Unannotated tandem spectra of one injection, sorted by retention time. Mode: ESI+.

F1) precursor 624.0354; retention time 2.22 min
291.939 → 3
393.971 → 4
415.967 → 4
455.983 → 3
475.988 → 3
477.988 → 5
540.004 → 18
558.014 → 5
622.028 → 100

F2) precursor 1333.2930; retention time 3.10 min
287.053 → 100
288.056 → 16
535.106 → 7
667.151 → 17
668.154 → 6

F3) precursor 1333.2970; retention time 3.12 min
287.053 → 100
288.056 → 16
535.107 → 6
667.149 → 16
668.153 → 6

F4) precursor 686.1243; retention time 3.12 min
243.016 → 5
287.053 → 100
288.056 → 17
289.060 → 5
309.034 → 27
310.042 → 4
324.999 → 5
326.003 → 5
333.053 → 4
343.009 → 6
361.022 → 12
379.027 → 5
403.030 → 8
419.035 → 4
603.135 → 4
619.096 → 7
645.136 → 7
667.151 → 6

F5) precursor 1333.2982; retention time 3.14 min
127.037 → 4
287.053 → 100
288.056 → 19
535.105 → 7
536.116 → 3
667.148 → 19
668.152 → 11
669.154 → 3

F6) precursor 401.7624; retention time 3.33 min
147.045 → 100
292.198 → 52
301.066 → 94

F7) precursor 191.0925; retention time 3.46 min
91.059 → 8
119.049 → 36
121.065 → 5
147.044 → 100
148.046 → 14

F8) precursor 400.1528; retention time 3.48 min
147.043 → 100
148.046 → 14
184.008 → 8
202.016 → 13
218.115 → 64
219.121 → 14
273.088 → 8
274.071 → 10
292.080 → 9
400.153 → 61

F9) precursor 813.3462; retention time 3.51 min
403.161 → 100
404.162 → 24
405.165 → 4
433.171 → 75
433.269 → 3
434.175 → 23
435.172 → 5

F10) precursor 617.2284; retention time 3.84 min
129.053 → 25
145.031 → 14
147.043 → 38
177.054 → 45
178.056 → 10
204.100 → 54
239.088 → 11
275.173 → 21
276.171 → 15
292.198 → 27
293.118 → 12
322.212 → 18
323.214 → 11
438.234 → 22
450.239 → 18
451.232 → 14
468.247 → 100
469.249 → 45

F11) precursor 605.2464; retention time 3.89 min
107.085 → 10
129.054 → 8
163.145 → 9
201.006 → 40
215.177 → 10
219.015 → 29
237.024 → 8
261.026 → 100
271.241 → 13
279.037 → 88
321.047 → 35
335.064 → 16
347.030 → 8
389.038 → 35
390.045 → 8
407.050 → 19
467.069 → 9
603.247 → 11

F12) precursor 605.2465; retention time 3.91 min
107.085 → 10
129.054 → 10
149.130 → 11
161.132 → 8
201.004 → 23
219.016 → 20
261.026 → 100
262.028 → 12
271.239 → 16
279.037 → 87
280.042 → 8
321.048 → 28
335.064 → 24
347.023 → 10
389.037 → 38
407.052 → 9
467.069 → 13
489.248 → 18

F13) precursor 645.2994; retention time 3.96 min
145.028 → 18
147.043 → 29
177.053 → 100
178.056 → 16
204.100 → 31
234.111 → 48
275.173 → 12
292.198 → 15
305.184 → 11
322.210 → 35
323.213 → 10
450.237 → 24
451.233 → 15
468.247 → 64
469.251 → 27
480.246 → 22
498.257 → 60
499.261 → 19

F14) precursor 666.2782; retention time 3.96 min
177.053 → 3
287.054 → 10
288.054 → 3
651.257 → 3
663.276 → 4
663.767 → 3
666.278 → 100

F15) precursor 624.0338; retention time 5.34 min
393.966 → 4
413.975 → 4
455.985 → 5
475.991 → 5
477.988 → 6
540.004 → 16
558.015 → 7
622.028 → 100
624.038 → 3

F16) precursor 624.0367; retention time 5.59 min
393.969 → 5
455.987 → 4
475.989 → 5
477.989 → 10
540.004 → 19
541.001 → 4
558.017 → 6
622.030 → 100
624.036 → 6

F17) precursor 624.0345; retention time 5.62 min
289.936 → 3
331.954 → 4
351.958 → 4
393.966 → 5
415.966 → 5
455.986 → 4
475.994 → 4
477.985 → 6
540.004 → 12
541.009 → 5
558.014 → 7
622.029 → 100

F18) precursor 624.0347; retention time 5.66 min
269.933 → 3
351.958 → 3
393.968 → 7
413.977 → 4
455.983 → 4
475.991 → 4
477.985 → 6
540.007 → 16
558.016 → 5
622.030 → 100
624.039 → 4

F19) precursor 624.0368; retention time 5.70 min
287.943 → 3
311.942 → 3
333.949 → 3
373.956 → 3
393.963 → 4
413.975 → 3
455.988 → 5
475.989 → 6
477.983 → 7
540.002 → 15
558.016 → 8
622.031 → 100
624.038 → 4

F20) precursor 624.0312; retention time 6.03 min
269.937 → 3
331.948 → 4
351.953 → 3
393.969 → 6
413.974 → 5
455.987 → 5
477.990 → 7
540.006 → 15
541.007 → 3
558.017 → 7
622.029 → 100

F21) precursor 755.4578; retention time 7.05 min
184.072 → 100
325.201 → 5
475.219 → 7
755.455 → 16

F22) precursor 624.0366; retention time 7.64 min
351.961 → 3
393.966 → 4
415.972 → 4
455.987 → 5
475.994 → 4
477.987 → 7
540.003 → 16
558.020 → 6
591.257 → 3
622.028 → 100
624.035 → 4

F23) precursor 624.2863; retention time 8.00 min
329.948 → 5
331.949 → 4
351.957 → 6
371.977 → 4
393.970 → 6
415.974 → 5
455.989 → 6
477.986 → 7
540.002 → 17
545.252 → 18
546.257 → 6
558.012 → 8
564.280 → 4
573.251 → 7
605.279 → 12
606.281 → 5
622.028 → 100
624.294 → 7

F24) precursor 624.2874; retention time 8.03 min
164.951 → 3
351.957 → 5
393.968 → 7
413.973 → 6
455.978 → 5
475.987 → 6
477.985 → 4
479.001 → 3
540.006 → 22
545.251 → 7
546.252 → 7
558.012 → 6
605.275 → 4
622.029 → 100
624.289 → 3

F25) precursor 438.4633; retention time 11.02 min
102.090 → 1
368.384 → 12
369.387 → 2
438.464 → 100

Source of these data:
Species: Capsicum annuum
Acquired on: maXis
Preparation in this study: Tissue extracted in 2:2:1 ethyl acetate:methanol:water with bead beating, dried, resuspended in 9:1 methanol:water; C18 Kinetex UHPLC, water/acetonitrile formic acid gradient, Bruker maXis QTOF ESI positive DDA.
This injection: material: flower; method: maXis QTOF, C18, positive mode
Dataset: 3D Nightshade MaXis
Accession: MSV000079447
